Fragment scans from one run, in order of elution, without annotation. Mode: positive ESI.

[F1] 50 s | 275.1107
**+++ over 50%** 275.1101
**+ up to 15%** 79.1036 / 98.9969 / 141.1208 / 167.0033 / 172.9531 / 187.8651 / 229.0986 / 252.9091

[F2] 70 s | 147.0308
**+++ over 50%** 124.0149
**++ 15 to 50%** 142.0255
**+ up to 15%** 97.0078 / 122.0191 / 130.0290

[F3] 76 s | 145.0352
**+++ over 50%** 122.0192
**+ up to 15%** 97.0076

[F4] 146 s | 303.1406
**+++ over 50%** 303.1408
**++ 15 to 50%** 230.1173 / 286.1079
**+ up to 15%** 50.0076 / 102.0797 / 102.0912 / 180.0811 / 184.1125 / 212.1052 / 224.1073 / 226.0870 / 245.1367

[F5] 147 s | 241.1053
**+++ over 50%** 241.1048
**+ up to 15%** 52.9906 / 55.0547 / 70.0654 / 75.9813 / 105.0710 / 119.0864 / 195.1134

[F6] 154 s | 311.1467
**+++ over 50%** 311.1461
**+ up to 15%** 83.0089 / 84.0808 / 107.0491 / 201.0546 / 237.1104 / 293.0797 / 293.1364 / 304.2191

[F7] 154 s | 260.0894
**+++ over 50%** 101.0600 / 192.9939
**++ 15 to 50%** 55.0547 / 84.0809 / 97.0906

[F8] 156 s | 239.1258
**+++ over 50%** 239.1256
**+ up to 15%** 60.0715 / 61.9849 / 99.9791 / 193.9125 / 195.0308 / 220.9906 / 221.1133 / 235.1126

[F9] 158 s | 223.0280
**+++ over 50%** 223.0283
**++ 15 to 50%** 205.0166
**+ up to 15%** 56.9655 / 58.0658 / 76.0159 / 81.0701 / 91.0232 / 95.0491 / 107.0854 / 121.0649 / 156.8734 / 156.8865 / 157.8463 / 165.0560 / 177.0913

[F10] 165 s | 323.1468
**+++ over 50%** 323.1465
**+ up to 15%** 55.0548 / 58.0656 / 59.0496 / 64.0004 / 81.0704 / 84.0810 / 94.0814 / 100.0758 / 101.0596 / 122.0606 / 138.0914 / 150.0553 / 182.8908 / 235.1306 / 265.1049

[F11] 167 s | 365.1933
**+++ over 50%** 365.1936
**+ up to 15%** 57.0344 / 80.0293 / 86.0967 / 154.0481 / 347.1839

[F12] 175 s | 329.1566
**+++ over 50%** 329.1552
**++ 15 to 50%** 70.0653 / 93.0696 / 98.0965 / 107.0491 / 123.0433 / 127.1338 / 197.0785 / 265.0852 / 310.2376 / 311.0905 / 319.1443

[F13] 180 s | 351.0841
**+++ over 50%** 351.0859
**++ 15 to 50%** 86.0964 / 313.9541
**+ up to 15%** 245.8072

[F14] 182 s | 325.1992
**+++ over 50%** 325.2005
**+ up to 15%** 61.9434 / 69.0703 / 79.0546 / 81.0699 / 83.0493 / 86.9662 / 93.0696 / 109.0647 / 123.0417 / 124.0759 / 193.8949 / 279.1001 / 306.2054 / 307.1521 / 317.3964

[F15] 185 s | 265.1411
**+++ over 50%** 265.1415
**+ up to 15%** 79.0539 / 81.0703 / 84.0809 / 105.0703 / 107.0493 / 119.0855 / 121.0652 / 133.0646 / 139.1125 / 227.2028 / 247.1325

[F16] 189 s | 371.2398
**+++ over 50%** 371.2391
**+ up to 15%** 56.9685 / 84.0810 / 98.0640 / 102.0913 / 115.8942 / 123.0419 / 125.8533 / 142.0032 / 146.9867 / 169.8641 / 209.0775 / 240.8136 / 241.1422

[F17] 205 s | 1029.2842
**+++ over 50%** 369.0648 / 387.0752
**++ 15 to 50%** 325.0736 / 343.0853
**+ up to 15%** 76.9383 / 249.0443 / 250.9265 / 258.7614 / 370.0683 / 378.7047 / 388.0787 / 532.0105 / 650.8757 / 699.1684

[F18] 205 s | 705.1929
**+++ over 50%** 375.0815
**++ 15 to 50%** 331.0924
**+ up to 15%** 202.9018 / 233.0063 / 376.0852 / 571.3549

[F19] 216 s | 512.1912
**+++ over 50%** 423.1227
**++ 15 to 50%** 441.1335 / 459.1439
**+ up to 15%** 395.1287 / 413.1379 / 424.1261 / 442.1363 / 460.1482 / 477.1544

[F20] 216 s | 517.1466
**+++ over 50%** 517.1479
**+ up to 15%** 89.0598 / 91.1180 / 158.9671 / 473.1582

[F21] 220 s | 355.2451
**+++ over 50%** 355.2463
**+ up to 15%** 52.9161 / 81.0701 / 123.0425 / 136.0617 / 137.0594 / 182.0499 / 209.0786 / 235.0742 / 264.0772 / 295.0971 / 319.3472 / 323.0912

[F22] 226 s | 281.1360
**+++ over 50%** 281.1362
**++ 15 to 50%** 263.0707
**+ up to 15%** 72.0810 / 125.0206 / 134.9181 / 154.1120 / 217.1590 / 263.1628

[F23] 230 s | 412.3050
**+++ over 50%** 412.3104
**+ up to 15%** 59.0496 / 84.0808 / 112.0918 / 117.0913 / 123.0415 / 177.0542 / 291.1241 / 367.2668

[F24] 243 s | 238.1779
**+++ over 50%** 238.1776
**+ up to 15%** 79.0543 / 81.0702 / 90.8733 / 93.0697 / 95.0855 / 107.0855 / 109.1012 / 121.1012 / 173.0006 / 213.1169 / 219.1411

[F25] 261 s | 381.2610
**+++ over 50%** 381.2640
**+ up to 15%** 51.9279 / 57.9037 / 60.0684 / 86.9285 / 93.0701 / 109.1010 / 195.0998 / 209.0788 / 237.1073 / 294.9891

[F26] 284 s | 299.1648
**+++ over 50%** 299.1651
**+ up to 15%** 255.1327

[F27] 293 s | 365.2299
**+++ over 50%** 365.2299
**+ up to 15%** 120.0803 / 131.0852 / 236.7816 / 238.1974

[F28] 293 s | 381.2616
**+++ over 50%** 381.2607
**+ up to 15%** 56.8983 / 67.0545 / 81.0700 / 103.0136 / 105.9304 / 106.0146 / 123.0413 / 193.0827 / 209.0791 / 292.0957

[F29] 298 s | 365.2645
**+++ over 50%** 365.2671
**+ up to 15%** 126.0524 / 135.0802 / 217.8086 / 262.2154 / 307.2727 / 331.2580 / 347.1859 / 347.2552

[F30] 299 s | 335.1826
**+++ over 50%** 335.1832
**+ up to 15%** 66.9760 / 107.0850 / 123.9165 / 165.0732

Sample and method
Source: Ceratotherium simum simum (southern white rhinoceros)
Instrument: Q Exactive
Preparation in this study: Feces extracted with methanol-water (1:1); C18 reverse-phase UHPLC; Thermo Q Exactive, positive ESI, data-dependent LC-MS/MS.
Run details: latitude and longitude as deposited: 32.88 N, 117.23 W; setting: zoo; extract: methanol-water (1:1); health: healthy; method: C18 reverse phase, positive ESI, Q Exactive; material: feces; sex: female
Data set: SD Zoo - Rhino fecal samples 2019
Accession: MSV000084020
